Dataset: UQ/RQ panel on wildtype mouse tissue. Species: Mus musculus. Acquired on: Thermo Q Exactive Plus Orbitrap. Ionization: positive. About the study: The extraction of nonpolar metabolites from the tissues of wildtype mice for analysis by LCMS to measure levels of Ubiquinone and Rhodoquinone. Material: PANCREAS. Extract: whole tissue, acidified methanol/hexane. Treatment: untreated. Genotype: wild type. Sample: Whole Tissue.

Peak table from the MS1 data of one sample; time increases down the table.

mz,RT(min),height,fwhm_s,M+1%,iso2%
771.652,6.00,2.7e4,3,-,-
731.407,6.00,1.8e4,8,-,-
853.735,6.00,1.6e4,9,73,-
677.471,6.01,1.6e4,36,-,-
753.539,6.01,1.5e4,9,-,-
750.527,6.02,2.0e4,33,-,-
944.709,6.02,1.5e4,6,-,-
665.459,6.04,3.6e4,10,-,-
861.498,6.04,2.8e4,19,-,-
868.706,6.04,2.0e4,7,-,-
605.415,6.04,2.0e4,162,-,-
731.424,6.04,1.9e4,14,-,-
858.666,6.04,1.7e4,18,-,-
611.599,6.04,1.7e4,4,-,-
833.574,6.04,1.6e4,16,-,-
819.602,6.05,2.1e4,61,-,-
767.530,6.05,1.6e4,30,-,-
969.721,6.06,2.3e4,10,-,-
939.746,6.06,1.8e4,45,-,-
732.548,6.07,1.8e4,14,-,-
734.566,6.07,1.6e4,33,43,-
732.556,6.08,1.7e4,8,-,-
949.817,6.08,1.7e4,7,-,-
933.693,6.11,2.0e4,4,-,-
679.481,6.12,2.2e4,35,-,-
638.582,6.12,1.6e4,6,-,-
642.606,6.13,1.8e4,11,-,-
667.609,6.14,1.5e4,8,-,-
666.608,6.17,3.4e4,22,-,-
805.556,6.17,1.7e4,12,-,-
885.676,6.19,2.3e4,7,-,-
723.503,6.19,1.6e4,3,-,-
792.553,6.20,1.8e4,12,-,-
880.739,6.20,1.8e4,7,-,-
949.643,6.20,1.6e4,9,-,-
636.590,6.21,2.7e4,20,54,-
626.581,6.21,2.0e4,20,53,-
871.741,6.21,1.8e4,7,-,-
728.578,6.21,1.6e4,5,-,-
969.732,6.23,4.4e4,9,-,-
611.581,6.23,3.2e4,21,-,-
687.389,6.23,2.7e4,16,-,-
870.737,6.23,1.6e4,4,-,-
832.593,6.23,1.6e4,12,-,-
868.699,6.23,1.6e4,7,-,-
654.610,6.24,2.6e4,41,-,-
950.823,6.24,1.9e4,6,44,-
658.504,6.24,1.7e4,4,-,-
879.589,6.25,2.1e4,12,-,-
971.733,6.25,2.0e4,7,-,-
699.401,6.25,1.7e4,12,-,-
948.808,6.27,4.2e4,8,56,-
953.759,6.28,3.8e4,8,77,43
861.473,6.29,4.0e4,7,-,-
970.733,6.29,3.3e4,8,-,-
910.702,6.29,2.7e4,3,-,-
863.618,6.29,2.2e4,18,-,-
753.515,6.29,2.0e4,44,-,-
775.433,6.29,1.9e4,10,-,-
946.718,6.29,1.9e4,7,-,-
913.734,6.30,2.3e4,3,56,59
677.465,6.32,2.1e4,12,-,-
676.443,6.32,1.9e4,7,-,-
655.376,6.32,1.8e4,5,-,-
961.700,6.33,1.6e4,10,84,-
774.448,6.34,4.4e4,58,-,-
611.586,6.34,2.9e4,4,-,-
796.525,6.34,2.4e4,43,54,-
732.552,6.34,1.9e4,39,-,-
716.553,6.34,1.7e4,122,-,-
937.717,6.35,2.7e4,13,-,-
761.590,6.35,1.6e4,7,-,-
650.432,6.36,2.4e4,12,54,-
925.234,6.36,1.7e4,7,89,-
879.601,6.36,1.7e4,4,-,-
601.527,6.37,3.8e4,8,-,-
635.463,6.37,1.8e4,50,-,-
658.507,6.37,1.6e4,9,-,-
819.589,6.37,1.6e4,5,-,-
912.718,6.38,3.1e4,22,89,-
885.698,6.38,2.8e4,27,69,34
884.698,6.38,2.5e4,9,-,-
936.699,6.38,1.9e4,15,-,-
631.640,6.38,1.9e4,6,-,-
693.465,6.38,1.8e4,14,-,-
892.695,6.38,1.7e4,19,-,-
792.570,6.38,1.7e4,11,-,-
757.457,6.39,2.3e4,87,-,-
858.672,6.39,1.6e4,14,-,-
905.764,6.40,4.4e4,9,-,-
925.750,6.40,2.0e4,5,-,-
761.599,6.40,1.7e4,8,-,-
901.797,6.40,1.6e4,7,-,-
912.224,6.40,1.6e4,9,81,-
855.760,6.41,1.8e4,7,-,-
880.743,6.41,1.6e4,7,-,-
815.664,6.44,1.7e4,7,-,-
799.682,6.44,1.5e4,5,45,-
737.552,6.49,2.9e4,117,-,-
925.788,6.51,2.2e4,4,-,-
614.490,6.51,2.1e4,27,-,-
814.646,6.51,1.6e4,12,-,-
631.625,6.51,1.6e4,23,-,-
832.597,6.51,1.6e4,9,-,-
804.553,6.52,2.5e4,24,-,-
636.587,6.52,2.3e4,6,-,-
923.787,6.52,1.5e4,4,-,-
881.635,6.53,1.9e4,5,-,-
924.807,6.55,4.4e4,10,-,-
929.761,6.55,3.7e4,16,85,-
738.507,6.55,2.2e4,8,-,-
748.547,6.56,1.7e4,32,-,-
833.578,6.56,1.6e4,10,-,-
611.589,6.57,2.7e4,12,-,-
687.387,6.57,2.4e4,14,-,-
971.749,6.57,1.8e4,23,81,-
936.713,6.57,1.7e4,14,-,-
949.666,6.57,1.5e4,10,-,-
861.498,6.58,2.8e4,32,-,-
694.635,6.58,2.6e4,39,-,-
884.689,6.58,2.1e4,34,-,-
836.572,6.58,1.5e4,7,-,-
626.589,6.58,1.5e4,18,-,-
665.463,6.59,3.8e4,214,-,-
670.625,6.59,2.6e4,39,25,-
636.599,6.59,2.3e4,4,-,-
681.490,6.61,2.8e4,41,41,-
907.700,6.62,4.0e4,6,65,-
883.681,6.62,3.0e4,20,-,-
933.694,6.62,2.1e4,26,-,-
841.675,6.62,1.7e4,9,-,-
865.726,6.64,3.3e4,7,64,-
611.578,6.64,3.2e4,7,-,-
891.718,6.64,2.8e4,5,86,-
908.695,6.64,2.4e4,10,-,-
860.777,6.64,2.1e4,8,59,42
855.687,6.64,2.0e4,7,67,-
762.577,6.64,1.7e4,20,-,-
836.582,6.64,1.6e4,38,-,-
882.692,6.65,2.6e4,7,-,-
750.526,6.65,1.8e4,39,-,-
664.624,6.66,4.1e4,25,46,-
636.588,6.66,2.2e4,6,-,-
624.598,6.66,2.0e4,38,-,-
839.721,6.67,1.7e4,8,-,-
764.524,6.69,2.0e4,14,-,-
880.630,6.70,4.0e4,22,-,-
738.504,6.70,1.8e4,9,-,-
710.510,6.70,1.6e4,36,-,-
683.639,6.71,1.8e4,24,-,-
658.512,6.72,1.6e4,74,-,-
792.563,6.72,1.6e4,9,-,-
881.647,6.73,2.6e4,4,-,-
923.757,6.73,1.7e4,7,-,-
698.660,6.74,3.0e4,16,-,-
929.748,6.76,1.5e4,6,-,-
667.644,6.77,4.4e4,30,-,-
682.635,6.77,3.4e4,26,-,-
679.479,6.77,2.4e4,12,-,-
652.628,6.77,2.3e4,25,43,-
738.521,6.77,2.0e4,8,-,-
898.756,6.78,1.6e4,4,-,-
677.473,6.82,2.3e4,28,-,-
631.641,6.82,1.8e4,7,-,-
947.747,6.83,2.1e4,15,-,-
931.783,6.83,1.9e4,7,-,-
642.509,6.83,1.8e4,68,-,-
963.715,6.84,1.8e4,11,89,-
602.522,6.86,2.0e4,7,-,-
716.559,6.86,1.7e4,4,-,-
601.527,6.87,4.1e4,8,-,-
652.445,6.87,1.7e4,10,-,-
939.730,6.88,2.4e4,17,-,-
886.708,6.88,1.8e4,15,-,-
927.250,6.89,1.6e4,10,118,-
937.717,6.90,3.0e4,37,-,-
649.439,6.90,2.1e4,89,-,-
687.398,6.90,2.1e4,13,-,-
753.510,6.90,1.9e4,38,-,-
650.437,6.90,1.8e4,17,-,-
651.443,6.90,1.6e4,19,-,-
913.731,6.91,2.4e4,4,59,-
853.171,6.91,2.2e4,9,75,-
796.542,6.91,1.8e4,7,57,-
732.558,6.91,1.7e4,4,-,-
619.428,6.91,1.5e4,7,-,-
907.770,6.93,1.7e4,4,-,-
693.473,6.93,1.5e4,20,-,-
914.738,6.94,2.6e4,13,-,-
939.718,6.95,2.3e4,5,-,-
913.718,6.96,2.6e4,20,-,-
635.461,6.96,2.1e4,20,-,-
855.171,6.96,1.6e4,9,48,-
615.571,6.97,3.6e4,4,-,-
687.387,6.97,1.9e4,12,-,-
822.762,6.98,2.7e4,7,56,-
631.639,6.98,1.7e4,4,-,-
610.599,7.00,2.8e4,13,-,-
912.712,7.00,2.7e4,23,-,-
933.688,7.00,1.9e4,18,-,-
